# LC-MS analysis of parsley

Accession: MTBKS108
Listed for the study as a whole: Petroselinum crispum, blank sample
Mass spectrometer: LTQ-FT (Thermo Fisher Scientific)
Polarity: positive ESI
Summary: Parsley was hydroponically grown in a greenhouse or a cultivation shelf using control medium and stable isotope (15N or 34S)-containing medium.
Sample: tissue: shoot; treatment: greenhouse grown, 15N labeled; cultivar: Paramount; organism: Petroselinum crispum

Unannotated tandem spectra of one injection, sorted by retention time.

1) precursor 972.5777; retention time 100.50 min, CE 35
<pre>
308.8353 : 74%,
390.9592 : 35%,
412.1616 : 33%,
577.5365 : 38%,
586.6853 : 41%,
639.5693 : 37%,
725.4660 : 41%,
914.1652 : 33%,
927.7719 : 41%,
955.8410 : 100%
</pre>

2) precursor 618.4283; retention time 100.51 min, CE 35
<pre>
397.1868 : 12%,
425.4624 : 14%,
447.3069 : 11%,
465.3961 : 19%,
517.5160 : 18%,
531.3747 : 20%,
557.4047 : 27%,
561.3460 : 28%,
591.8508 : 20%,
601.3458 : 100%
</pre>

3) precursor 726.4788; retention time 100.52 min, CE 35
<pre>
443.4605 : 64%,
462.1840 : 70%,
504.3280 : 75%,
587.6277 : 56%,
656.2482 : 62%,
669.7462 : 94%,
684.6528 : 62%,
692.3670 : 57%,
696.1824 : 54%,
710.3156 : 100%
</pre>

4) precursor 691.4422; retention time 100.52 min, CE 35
<pre>
267.0214 : 16%,
369.3948 : 28%,
488.8573 : 13%,
529.3841 : 27%,
547.3970 : 20%,
577.4883 : 15%,
617.5237 : 22%,
633.4897 : 18%,
655.4659 : 25%,
673.3439 : 100%
</pre>

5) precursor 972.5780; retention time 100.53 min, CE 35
<pre>
309.1378 : 71%,
323.1226 : 48%,
324.7253 : 77%,
367.2143 : 97%,
376.9636 : 54%,
517.1016 : 66%,
524.8228 : 60%,
800.5643 : 48%,
847.7298 : 54%,
872.5965 : 100%
</pre>

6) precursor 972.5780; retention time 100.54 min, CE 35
<pre>
309.2322 : 100%,
349.9688 : 77%,
367.0535 : 83%,
376.0067 : 51%,
411.2121 : 99%,
497.2955 : 72%,
873.6166 : 56%,
884.5021 : 52%,
913.9092 : 76%,
941.6065 : 94%
</pre>

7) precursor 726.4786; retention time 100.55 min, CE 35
<pre>
309.3723 : 29%,
548.4827 : 32%,
585.4870 : 28%,
654.7555 : 76%,
666.3179 : 30%,
669.7120 : 39%,
684.5001 : 57%,
709.8577 : 100%,
710.5119 : 53%,
711.4184 : 53%
</pre>

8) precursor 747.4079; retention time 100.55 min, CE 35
<pre>
469.2648 : 43%,
535.1948 : 47%,
547.2626 : 22%,
617.0892 : 11%,
645.6166 : 9%,
685.8120 : 10%,
687.5740 : 30%,
689.7759 : 11%,
728.4390 : 25%,
729.2580 : 100%
</pre>

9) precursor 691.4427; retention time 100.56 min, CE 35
<pre>
267.2104 : 18%,
339.3197 : 15%,
529.4693 : 40%,
559.2257 : 15%,
561.4943 : 16%,
589.4628 : 18%,
633.5269 : 45%,
655.4364 : 41%,
672.4139 : 27%,
673.5208 : 100%
</pre>

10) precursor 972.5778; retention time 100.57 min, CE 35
<pre>
308.9601 : 82%,
323.1776 : 89%,
339.4134 : 75%,
341.2960 : 65%,
410.9452 : 100%,
419.4780 : 60%,
497.3078 : 74%,
525.6843 : 63%,
695.4485 : 58%,
955.3909 : 79%
</pre>

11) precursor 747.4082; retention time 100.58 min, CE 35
<pre>
469.2267 : 32%,
535.2200 : 94%,
547.3087 : 8%,
561.6093 : 10%,
571.4366 : 11%,
685.8932 : 15%,
687.5479 : 40%,
701.4791 : 15%,
728.4898 : 38%,
729.4854 : 100%
</pre>

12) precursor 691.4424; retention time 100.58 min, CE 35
<pre>
443.5427 : 25%,
529.4876 : 98%,
547.5153 : 38%,
631.0128 : 31%,
631.8099 : 46%,
633.3104 : 67%,
645.2606 : 33%,
655.4841 : 49%,
672.7203 : 62%,
673.5252 : 100%
</pre>

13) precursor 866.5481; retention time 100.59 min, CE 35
<pre>
503.3235 : 10%,
507.4532 : 100%,
669.2858 : 18%,
727.4689 : 13%,
734.5037 : 14%,
759.5407 : 10%,
831.1711 : 37%,
834.8504 : 11%,
848.3954 : 34%,
849.1143 : 79%
</pre>

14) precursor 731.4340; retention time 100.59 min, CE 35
<pre>
453.2705 : 45%,
519.3914 : 100%
</pre>

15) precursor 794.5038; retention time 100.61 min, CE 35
<pre>
506.9764 : 25%,
517.2680 : 36%,
552.4452 : 33%,
579.8398 : 53%,
597.4601 : 100%,
615.0912 : 28%,
734.4510 : 24%,
735.2452 : 27%,
759.2661 : 49%,
776.5821 : 91%
</pre>

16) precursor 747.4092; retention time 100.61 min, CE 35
<pre>
469.1986 : 42%,
535.3003 : 64%,
547.3795 : 22%,
617.3688 : 12%,
659.3997 : 11%,
687.6136 : 17%,
703.2779 : 11%,
711.0643 : 19%,
728.6804 : 36%,
729.3679 : 100%
</pre>

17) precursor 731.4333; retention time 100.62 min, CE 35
<pre>
453.2930 : 52%,
519.3215 : 100%
</pre>

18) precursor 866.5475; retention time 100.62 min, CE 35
<pre>
467.5435 : 25%,
503.3707 : 18%,
507.5474 : 100%,
521.2767 : 30%,
651.8977 : 25%,
719.1693 : 23%,
813.0379 : 21%,
831.3987 : 39%,
847.9942 : 25%,
848.8377 : 85%
</pre>

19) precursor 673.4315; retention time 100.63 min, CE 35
<pre>
269.2404 : 19%,
351.3522 : 27%,
369.3196 : 48%,
387.3860 : 25%,
443.4609 : 24%,
461.3820 : 40%,
599.3984 : 18%,
615.3915 : 16%,
637.5732 : 54%,
655.3094 : 100%
</pre>

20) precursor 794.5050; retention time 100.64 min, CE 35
<pre>
451.0856 : 35%,
523.1756 : 23%,
597.3128 : 100%,
606.2981 : 23%,
734.3494 : 60%,
735.4093 : 51%,
736.4503 : 78%,
750.7962 : 42%,
766.6594 : 21%,
776.3301 : 76%
</pre>

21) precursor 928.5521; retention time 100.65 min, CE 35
<pre>
261.0959 : 36%,
263.1266 : 100%,
278.6963 : 71%,
309.3231 : 84%,
323.3183 : 61%,
455.0104 : 51%,
594.6378 : 45%,
855.4311 : 39%,
864.7892 : 40%,
885.7360 : 61%
</pre>

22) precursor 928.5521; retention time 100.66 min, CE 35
<pre>
307.0926 : 39%,
309.1826 : 63%,
309.9924 : 43%,
353.3735 : 36%,
544.1523 : 47%,
552.9770 : 38%,
588.2891 : 37%,
825.9505 : 55%,
870.0552 : 42%,
871.6488 : 100%
</pre>

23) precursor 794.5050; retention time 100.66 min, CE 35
<pre>
353.2620 : 36%,
547.1970 : 70%,
593.4389 : 41%,
643.4589 : 71%,
649.5374 : 51%,
663.5496 : 54%,
665.0199 : 47%,
735.4966 : 97%,
751.5679 : 63%,
777.6567 : 100%
</pre>

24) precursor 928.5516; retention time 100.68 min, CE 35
<pre>
278.8084 : 52%,
289.0813 : 44%,
309.3095 : 57%,
367.2780 : 59%,
395.2988 : 67%,
438.7834 : 57%,
457.2327 : 72%,
582.8677 : 42%,
760.0516 : 89%,
814.4853 : 100%
</pre>

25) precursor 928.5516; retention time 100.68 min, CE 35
<pre>
263.8833 : 85%,
266.0210 : 94%,
278.9633 : 100%,
279.9696 : 79%,
310.0247 : 88%,
322.7916 : 78%,
323.9344 : 58%,
368.2315 : 57%,
498.5131 : 67%,
883.7314 : 76%
</pre>

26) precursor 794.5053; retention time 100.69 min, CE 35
<pre>
514.2369 : 23%,
563.2659 : 29%,
596.8218 : 44%,
597.5058 : 100%,
615.3067 : 24%,
660.4644 : 21%,
734.6124 : 78%,
758.7904 : 57%,
776.1363 : 34%,
776.7513 : 51%
</pre>

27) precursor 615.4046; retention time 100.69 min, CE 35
<pre>
307.6737 : 29%,
314.2656 : 18%,
335.6667 : 27%,
344.1685 : 30%,
430.4880 : 24%,
513.4129 : 25%,
557.4504 : 38%,
558.4433 : 82%,
570.3781 : 20%,
598.5172 : 100%
</pre>

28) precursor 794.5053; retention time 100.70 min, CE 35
<pre>
345.3054 : 30%,
463.1346 : 29%,
653.3378 : 46%,
683.3287 : 35%,
719.0028 : 42%,
735.4336 : 54%,
751.5262 : 73%,
760.1682 : 40%,
763.5207 : 44%,
777.7070 : 100%
</pre>

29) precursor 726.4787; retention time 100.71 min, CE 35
<pre>
437.3760 : 5%,
529.4457 : 100%,
673.2530 : 26%,
691.3025 : 6%,
707.9879 : 6%,
708.6756 : 8%
</pre>

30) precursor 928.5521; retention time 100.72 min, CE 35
<pre>
263.0755 : 52%,
279.0890 : 77%,
308.8295 : 36%,
322.9236 : 40%,
350.9630 : 38%,
366.9249 : 100%,
411.1627 : 58%,
481.1135 : 34%,
499.0635 : 37%,
630.9146 : 35%
</pre>

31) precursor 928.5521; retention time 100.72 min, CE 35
<pre>
263.1708 : 84%,
263.9838 : 44%,
265.0157 : 55%,
278.9814 : 60%,
280.2256 : 42%,
305.6869 : 37%,
309.0910 : 64%,
323.4023 : 42%,
366.9375 : 100%,
368.1887 : 34%
</pre>

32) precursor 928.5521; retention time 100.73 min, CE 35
<pre>
309.2119 : 71%,
310.9326 : 96%,
322.9398 : 95%,
323.8891 : 66%,
350.9529 : 64%,
353.0303 : 96%,
470.4534 : 89%,
650.3404 : 52%,
886.5684 : 64%,
911.4642 : 100%
</pre>

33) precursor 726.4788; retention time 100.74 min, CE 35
<pre>
437.1702 : 10%,
529.4575 : 100%,
561.7875 : 11%,
597.5601 : 14%,
655.4560 : 9%,
666.4088 : 17%,
673.4915 : 55%,
691.3132 : 11%,
707.5482 : 14%,
708.4780 : 17%
</pre>

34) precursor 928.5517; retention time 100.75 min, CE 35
<pre>
264.0109 : 63%,
264.9864 : 48%,
266.9986 : 82%,
305.3734 : 41%,
311.0779 : 54%,
368.2564 : 67%,
455.9678 : 100%,
821.8702 : 64%,
823.0299 : 71%,
912.3538 : 94%
</pre>

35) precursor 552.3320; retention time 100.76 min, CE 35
<pre>
372.2973 : 25%,
435.3560 : 24%,
478.2253 : 41%,
490.1754 : 25%,
492.5294 : 34%,
493.3083 : 28%,
506.3555 : 23%,
521.1177 : 32%,
533.4549 : 87%,
534.2975 : 100%
</pre>

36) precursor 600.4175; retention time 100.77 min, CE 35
<pre>
348.2748 : 9%,
468.2679 : 15%,
481.1956 : 10%,
483.3040 : 10%,
540.4752 : 11%,
541.6270 : 42%,
542.4688 : 100%,
568.4567 : 63%,
569.3149 : 21%,
582.4529 : 51%
</pre>

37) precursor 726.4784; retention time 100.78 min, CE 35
<pre>
291.0156 : 8%,
297.3354 : 9%,
529.4570 : 100%,
561.5966 : 15%,
562.5820 : 19%,
666.4811 : 8%,
673.4014 : 61%,
691.1174 : 12%,
708.0825 : 52%,
708.7971 : 12%
</pre>

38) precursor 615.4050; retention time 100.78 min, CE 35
<pre>
377.4227 : 17%,
419.2184 : 12%,
433.1399 : 13%,
553.4926 : 19%,
555.2969 : 15%,
557.3195 : 100%,
571.3140 : 16%,
583.1796 : 14%,
596.7953 : 22%,
597.5294 : 85%
</pre>

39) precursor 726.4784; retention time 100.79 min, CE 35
<pre>
471.6584 : 29%,
493.4290 : 24%,
525.3025 : 18%,
527.3218 : 25%,
626.5513 : 36%,
667.3273 : 33%,
669.8726 : 22%,
686.4415 : 20%,
695.4713 : 100%,
709.3143 : 89%
</pre>

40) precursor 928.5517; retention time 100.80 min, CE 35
<pre>
265.2320 : 45%,
308.9627 : 67%,
311.3273 : 45%,
367.1729 : 47%,
443.2188 : 35%,
469.4121 : 34%,
799.8358 : 33%,
842.7051 : 43%,
871.6048 : 78%,
912.4863 : 100%
</pre>

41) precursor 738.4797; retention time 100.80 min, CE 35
<pre>
239.0834 : 25%,
282.0437 : 24%,
538.1490 : 29%,
608.4062 : 25%,
636.0323 : 31%,
663.9952 : 34%,
677.7602 : 40%,
678.7016 : 44%,
719.6349 : 54%,
720.6872 : 100%
</pre>

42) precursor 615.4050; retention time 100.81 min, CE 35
<pre>
221.1337 : 6%,
261.1863 : 7%,
311.3364 : 10%,
377.4401 : 8%,
429.4106 : 24%,
447.3296 : 6%,
555.3253 : 6%,
556.8397 : 7%,
557.4487 : 63%,
597.4666 : 100%
</pre>

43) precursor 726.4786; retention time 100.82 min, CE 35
<pre>
321.2709 : 42%,
503.3966 : 62%,
559.3578 : 47%,
627.7207 : 26%,
653.5218 : 41%,
667.6914 : 43%,
669.3715 : 42%,
677.3137 : 28%,
695.5037 : 100%,
709.2982 : 68%
</pre>

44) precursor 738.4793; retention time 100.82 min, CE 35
<pre>
235.1165 : 25%,
536.4586 : 17%,
541.0291 : 18%,
572.5229 : 19%,
653.3123 : 17%,
657.3936 : 29%,
664.4484 : 26%,
678.6769 : 23%,
680.4032 : 19%,
720.3984 : 100%
</pre>

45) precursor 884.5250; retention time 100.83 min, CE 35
<pre>
251.0565 : 22%,
263.0642 : 51%,
265.0907 : 19%,
278.9336 : 30%,
309.1251 : 31%,
322.9536 : 53%,
350.7861 : 16%,
627.1204 : 20%,
659.4308 : 100%,
660.5160 : 24%
</pre>

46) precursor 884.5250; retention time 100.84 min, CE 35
<pre>
263.0406 : 66%,
264.0115 : 30%,
265.0023 : 43%,
278.8787 : 56%,
310.0767 : 33%,
322.8972 : 43%,
589.3041 : 44%,
659.6884 : 29%,
660.3765 : 40%,
751.1954 : 100%
</pre>

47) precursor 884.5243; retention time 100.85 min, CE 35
<pre>
250.9246 : 41%,
263.1121 : 93%,
265.0616 : 50%,
278.9161 : 85%,
309.0192 : 37%,
322.9409 : 61%,
353.1297 : 22%,
367.0557 : 64%,
659.3766 : 100%,
660.6664 : 60%
</pre>

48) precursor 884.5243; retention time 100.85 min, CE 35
<pre>
251.1221 : 33%,
263.0184 : 100%,
279.0462 : 47%,
309.1108 : 25%,
322.8283 : 58%,
589.2691 : 50%,
605.3699 : 24%,
659.2658 : 27%,
660.5357 : 29%,
751.1802 : 62%
</pre>

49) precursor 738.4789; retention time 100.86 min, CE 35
<pre>
279.3276 : 57%,
488.3989 : 50%,
526.5049 : 76%,
550.5125 : 48%,
605.9473 : 84%,
671.8121 : 51%,
678.5168 : 100%,
706.2250 : 43%,
719.6354 : 82%,
720.6157 : 94%
</pre>

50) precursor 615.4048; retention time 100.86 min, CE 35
<pre>
261.2164 : 16%,
447.0035 : 16%,
483.3650 : 16%,
513.5001 : 14%,
515.5711 : 24%,
543.2509 : 14%,
553.3306 : 19%,
555.2292 : 22%,
557.4761 : 100%,
597.3587 : 83%
</pre>

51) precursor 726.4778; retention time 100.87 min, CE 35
<pre>
347.3538 : 16%,
537.4772 : 18%,
579.0192 : 17%,
597.3072 : 17%,
665.6299 : 22%,
667.4120 : 39%,
681.4291 : 18%,
683.1004 : 29%,
695.4040 : 16%,
709.3950 : 100%
</pre>

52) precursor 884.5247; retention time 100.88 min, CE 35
<pre>
251.0945 : 81%,
263.1805 : 82%,
265.0345 : 65%,
278.9300 : 100%,
306.6708 : 30%,
309.1506 : 74%,
323.0749 : 65%,
367.0656 : 55%,
394.8546 : 25%,
659.3537 : 50%
</pre>

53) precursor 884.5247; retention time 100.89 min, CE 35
<pre>
250.9107 : 35%,
263.0553 : 100%,
263.9740 : 24%,
265.0123 : 43%,
279.0381 : 51%,
306.9720 : 36%,
322.8563 : 52%,
411.1404 : 25%,
628.3357 : 24%,
751.1827 : 29%
</pre>

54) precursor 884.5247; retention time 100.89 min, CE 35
<pre>
263.1276 : 29%,
263.9229 : 56%,
265.1277 : 100%,
278.8400 : 57%,
295.1393 : 29%,
309.0331 : 26%,
310.2919 : 25%,
323.1468 : 39%,
368.2084 : 25%,
752.5538 : 43%
</pre>

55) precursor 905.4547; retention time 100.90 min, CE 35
<pre>
447.4131 : 100%,
665.2378 : 70%,
786.9785 : 53%,
827.5956 : 61%,
858.7057 : 68%,
887.8560 : 37%
</pre>

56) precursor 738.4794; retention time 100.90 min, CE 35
<pre>
389.2188 : 38%,
393.4134 : 26%,
549.3825 : 22%,
553.1261 : 22%,
565.1472 : 26%,
607.2822 : 25%,
651.3266 : 37%,
674.7985 : 22%,
679.5837 : 100%,
721.3285 : 83%
</pre>

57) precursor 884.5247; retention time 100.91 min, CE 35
<pre>
251.1068 : 71%,
253.1779 : 49%,
263.0579 : 100%,
264.1973 : 44%,
265.1418 : 95%,
267.0693 : 67%,
278.7687 : 54%,
308.9237 : 88%,
751.0408 : 80%,
755.8968 : 46%
</pre>

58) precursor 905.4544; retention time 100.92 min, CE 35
<pre>
341.3068 : 94%,
405.3694 : 58%,
647.2618 : 94%,
653.4426 : 63%,
807.8930 : 28%,
815.8193 : 100%,
817.7704 : 53%
</pre>

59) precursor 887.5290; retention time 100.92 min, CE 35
<pre>
263.1870 : 24%,
265.1034 : 71%,
297.1193 : 35%,
565.5104 : 24%,
631.2831 : 100%,
725.5439 : 26%,
755.7961 : 25%,
787.6305 : 25%,
829.6777 : 24%,
869.9594 : 41%
</pre>

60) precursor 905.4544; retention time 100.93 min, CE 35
<pre>
479.2726 : 59%,
536.4152 : 48%,
583.2191 : 50%,
653.6033 : 88%,
655.5714 : 68%,
707.6666 : 91%,
708.6011 : 36%,
806.7289 : 100%,
817.7484 : 48%,
860.9370 : 48%
</pre>
